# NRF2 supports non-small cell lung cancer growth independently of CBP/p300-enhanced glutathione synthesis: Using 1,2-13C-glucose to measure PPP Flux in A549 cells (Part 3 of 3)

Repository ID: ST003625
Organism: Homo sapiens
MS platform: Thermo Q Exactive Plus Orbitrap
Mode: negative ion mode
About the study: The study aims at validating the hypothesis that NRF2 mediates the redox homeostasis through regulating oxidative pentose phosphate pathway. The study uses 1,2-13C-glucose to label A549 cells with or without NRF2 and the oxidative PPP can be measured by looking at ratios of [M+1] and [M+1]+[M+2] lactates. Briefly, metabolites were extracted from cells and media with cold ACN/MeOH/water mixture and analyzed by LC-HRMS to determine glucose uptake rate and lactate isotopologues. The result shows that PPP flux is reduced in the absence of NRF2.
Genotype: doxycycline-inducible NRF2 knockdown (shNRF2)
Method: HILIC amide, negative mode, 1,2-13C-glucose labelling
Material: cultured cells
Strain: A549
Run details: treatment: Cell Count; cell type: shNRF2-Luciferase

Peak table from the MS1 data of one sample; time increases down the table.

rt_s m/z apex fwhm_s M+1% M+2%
280 569.927 2.1e6 1 - -
280 670.909 2.0e6 2 - -
280 492.886 1.7e6 3 - -
280 558.894 1.5e6 1 - -
280 599.897 1.5e6 2 - -
280 574.889 8.2e5 2 - -
280 487.924 7.6e5 2 - -
280 752.911 6.3e5 1 - -
280 273.971 5.7e5 1 - -
280 377.956 5.2e5 1 - -
280 662.922 4.9e5 1 - -
280 521.918 3.9e5 1 - -
280 621.919 3.9e5 1 - -
281 528.926 1.6e6 2 - -
281 588.865 1.3e6 1 - -
281 119.016 1.0e6 1 - -
281 790.783 8.2e5 1 - -
281 566.923 8.0e5 2 - -
281 547.904 7.1e5 1 - -
281 659.834 6.0e5 2 - -
281 547.862 5.9e5 2 - -
281 488.862 4.0e5 2 - -
281 566.840 4.5e6 2 - -
281 484.920 3.4e6 3 - -
281 242.965 3.2e6 3 - -
281 342.979 3.2e6 3 - -
281 495.869 2.4e6 2 - -
281 410.883 2.4e6 3 - -
281 648.843 2.2e6 2 - -
281 596.808 1.9e6 2 - -
281 708.781 1.8e6 2 - -
281 544.858 1.6e6 3 - -
281 637.810 1.1e6 2 - -
281 730.846 1.1e6 2 - -
281 577.872 1.0e6 2 - -
281 186.938 9.9e5 3 - -
281 670.867 9.6e5 1 - -
281 626.861 9.4e5 2 - -
281 465.900 8.5e5 2 - -
281 517.892 8.2e5 3 - -
281 664.817 7.9e5 2 - -
281 667.779 7.6e5 1 - -
281 618.874 7.5e5 1 - -
281 656.747 7.1e5 2 - -
281 518.830 7.0e5 2 - -
281 403.920 6.2e5 3 - -
281 328.964 4.2e5 3 - -
281 116.927 4.2e5 3 - -
281 544.774 3.4e6 2 - -
281 503.815 3.2e6 3 - -
281 473.845 2.9e6 2 - -
281 328.880 2.8e6 3 - -
281 525.838 2.5e6 2 - -
281 533.783 2.5e6 2 - -
281 454.868 2.2e6 2 - -
281 443.835 2.1e6 2 - -
281 180.976 1.8e6 3 - -
281 544.816 1.6e6 2 - -
281 626.777 1.6e6 3 - -
281 593.763 1.5e6 2 - -
281 604.754 1.4e6 1 - -
281 585.776 1.4e6 2 - -
281 288.888 1.2e6 3 - -
281 607.841 1.1e6 2 - -
281 686.799 1.1e6 2 - -
281 413.866 1.1e6 2 - -
281 477.829 8.6e5 1 - -
281 724.755 7.9e5 3 - -
281 161.957 5.5e5 4 - -
281 536.829 5.5e5 2 - -
281 615.786 5.5e5 2 - -
281 470.904 4.8e5 3 - -
281 360.874 3.8e5 3 - -
281 131.045 3.6e5 2 - -
281 442.817 3.6e5 2 - -
281 440.831 5.0e6 2 - -
281 642.751 4.7e6 2 - -
281 462.813 4.4e6 3 8 -
281 432.844 4.2e6 2 - -
281 391.842 2.8e6 2 - -
281 429.840 2.6e6 2 - -
281 571.781 2.4e6 2 - -
281 555.807 2.2e6 2 - -
281 522.876 1.2e6 3 - -
281 388.901 1.1e6 3 - -
281 473.803 1.0e6 2 - -
281 470.821 9.8e5 2 - -
281 514.847 8.0e5 2 - -
281 768.718 7.6e5 2 - -
281 466.838 6.3e5 2 - -
281 589.801 5.8e5 1 - -
281 615.744 4.9e5 2 - -
281 407.858 3.7e5 2 - -
282 246.960 4.4e6 4 - -
282 302.903 4.2e6 3 - -
282 511.801 3.6e6 2 - -
282 489.819 3.6e6 2 - -
282 560.790 3.5e6 2 - -
282 538.808 3.3e6 2 - -
282 549.799 3.3e6 2 - -
282 340.859 3.1e6 3 - -
282 664.734 2.8e6 2 - -
282 284.916 2.5e6 3 - -
282 402.833 2.1e6 2 - -
282 514.805 1.8e6 3 - -
282 448.839 1.6e6 3 - -
282 609.778 1.6e6 2 - -
282 631.760 1.4e6 2 - -
282 702.731 1.2e6 1 - -
282 366.919 1.2e6 3 - -
282 266.905 1.1e6 3 - -
282 669.758 9.8e5 2 - -
282 425.836 9.1e5 2 - -
282 647.776 8.7e5 2 - -
282 636.785 8.7e5 2 - -
282 563.794 8.3e5 2 - -
282 658.767 8.2e5 2 - -
282 784.692 8.2e5 2 - -
282 384.823 7.8e5 2 - -
282 552.824 6.8e5 2 - -
282 458.851 6.0e5 3 - -
282 697.748 5.3e5 1 - -
282 530.842 4.1e5 2 - -
282 464.858 4.0e5 3 - -
282 179.975 2.8e6 4 - -
282 421.853 2.0e6 2 - -
282 582.773 1.9e6 2 - -
282 426.857 1.8e6 3 - -
282 516.826 1.8e6 3 - -
282 160.961 1.7e6 4 - -
282 574.785 1.4e6 2 - -
282 762.711 1.4e6 2 - -
282 362.841 1.3e6 3 - -
282 653.742 1.2e6 2 - -
282 404.875 1.0e6 3 - -
282 746.737 8.3e5 3 - -
282 686.715 7.7e5 2 - -
282 460.818 6.3e5 2 - -
282 729.737 5.7e5 2 - -
282 242.881 5.3e5 2 - -
282 254.927 4.5e5 3 - -
282 262.897 3.8e5 2 - -
282 306.898 2.3e6 3 - -
282 418.849 1.1e6 2 - -
282 623.774 4.5e5 2 - -
282 465.858 4.2e5 2 - -
282 806.674 3.6e5 2 - -
282 154.927 3.6e5 3 - -
282 220.899 4.3e6 3 - -
282 527.817 2.9e6 2 - -
282 467.837 1.9e6 2 - -
282 718.747 1.5e6 3 - -
282 587.797 1.5e6 3 - -
282 696.765 1.3e6 2 - -
282 481.832 1.1e6 1 - -
282 324.885 1.0e6 3 - -
282 468.863 1.0e6 2 - -
282 565.815 8.7e5 3 - -
282 490.928 8.2e5 1 - -
282 322.848 8.1e5 3 - -
282 525.796 8.0e5 1 - -
282 175.035 6.9e5 3 - -
282 528.800 6.5e5 1 - -
282 579.810 5.6e5 1 - -
282 369.861 5.2e5 2 - -
282 495.827 5.0e5 3 - -
282 480.832 4.9e5 3 - -
282 612.782 4.7e5 1 - -
282 228.949 4.6e5 3 - -
282 547.820 3.2e5 2 - -
283 266.984 4.4e6 2 - -
283 280.921 3.9e6 3 - -
283 418.891 3.2e6 3 - -
283 348.987 1.9e6 2 - -
283 184.980 1.9e6 2 - -
283 446.881 1.7e6 2 - -
283 582.813 1.6e6 3 - -
283 604.796 1.4e6 2 - -
283 506.818 1.3e6 2 - -
283 408.925 1.2e6 2 - -
283 552.803 1.1e6 1 - -
283 430.990 9.1e5 2 - -
283 492.824 8.8e5 2 - -
283 218.932 8.6e5 3 - -
283 530.821 8.4e5 1 - -
283 424.858 7.5e5 2 - -
283 625.794 7.4e5 2 - -
283 371.053 7.3e5 2 - -
283 541.812 7.2e5 2 - -
283 372.864 6.9e5 1 - -
283 470.841 6.5e5 2 - -
283 685.773 5.9e5 2 - -
283 383.856 4.2e5 1 - -
283 322.918 3.9e5 3 - -
283 265.983 3.5e5 2 - -
283 702.772 3.4e5 2 - -
283 132.029 3.7e6 4 - -
283 326.922 2.3e6 2 - -
283 245.002 2.0e6 2 - -
283 244.918 1.9e6 2 - -
